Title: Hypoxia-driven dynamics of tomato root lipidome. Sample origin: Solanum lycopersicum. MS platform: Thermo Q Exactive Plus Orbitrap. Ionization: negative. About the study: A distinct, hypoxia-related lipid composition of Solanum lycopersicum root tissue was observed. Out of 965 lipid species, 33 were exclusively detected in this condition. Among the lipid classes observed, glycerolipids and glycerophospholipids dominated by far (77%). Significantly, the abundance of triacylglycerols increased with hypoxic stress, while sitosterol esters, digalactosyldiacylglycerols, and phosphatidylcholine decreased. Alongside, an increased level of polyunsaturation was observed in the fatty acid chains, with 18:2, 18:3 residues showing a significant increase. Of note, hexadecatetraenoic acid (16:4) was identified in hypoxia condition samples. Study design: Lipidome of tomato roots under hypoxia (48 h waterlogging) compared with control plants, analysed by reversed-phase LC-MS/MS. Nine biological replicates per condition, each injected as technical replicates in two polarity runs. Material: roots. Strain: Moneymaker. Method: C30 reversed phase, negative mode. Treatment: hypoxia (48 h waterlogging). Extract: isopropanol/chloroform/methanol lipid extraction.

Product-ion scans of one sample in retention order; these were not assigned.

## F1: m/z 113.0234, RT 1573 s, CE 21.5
mass/charge	Int.
68.994	1000

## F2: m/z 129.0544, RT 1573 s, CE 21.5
mass/charge	Int.
60.889	67
69.909	1000
71.950	79
85.028	460
101.023	159
103.068	78
129.055	97

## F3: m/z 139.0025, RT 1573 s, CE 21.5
mass/charge	Int.
96.959	650
111.007	755
139.003	1000

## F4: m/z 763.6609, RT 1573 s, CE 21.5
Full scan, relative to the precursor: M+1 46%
mass/charge	Int.
53.010	35
74.917	34
95.998	32
108.096	36
278.722	33
302.804	35
426.428	38
490.840	41
541.778	36
644.063	38
763.661	1000

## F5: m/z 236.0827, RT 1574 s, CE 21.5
mass/charge	Int.
56.022	53
87.924	86
91.930	229
103.919	420
133.976	70
135.993	76
145.930	131
162.892	71
174.009	265
176.024	699
178.040	1000
190.928	125
194.035	79
203.940	237
204.940	155
236.083	228

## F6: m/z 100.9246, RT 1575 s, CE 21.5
mass/charge	Int.
78.960	16
100.925	1000

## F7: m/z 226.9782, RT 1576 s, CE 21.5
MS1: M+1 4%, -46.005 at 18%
mass/charge	Int.
68.994	86
112.984	1000
158.975	48

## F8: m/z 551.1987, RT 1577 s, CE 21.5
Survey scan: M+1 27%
mass/charge	Int.
68.994	76
70.906	54
70.910	125
112.984	1000
473.332	30
476.018	34

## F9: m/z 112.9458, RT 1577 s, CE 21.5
mass/charge	Int.
68.994	1000

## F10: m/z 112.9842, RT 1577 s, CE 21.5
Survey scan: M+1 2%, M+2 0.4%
mass/charge	Int.
68.994	1000
112.984	98

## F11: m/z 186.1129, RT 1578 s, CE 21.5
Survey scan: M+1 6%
mass/charge	Int.
59.958	17
75.912	18
125.096	574
127.888	32
139.889	58
141.904	41
142.095	37
142.897	83
158.892	118
186.113	1000

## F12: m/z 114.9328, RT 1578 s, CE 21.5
mass/charge	Int.
68.994	611
71.013	38
97.930	91
99.924	583
114.933	1000
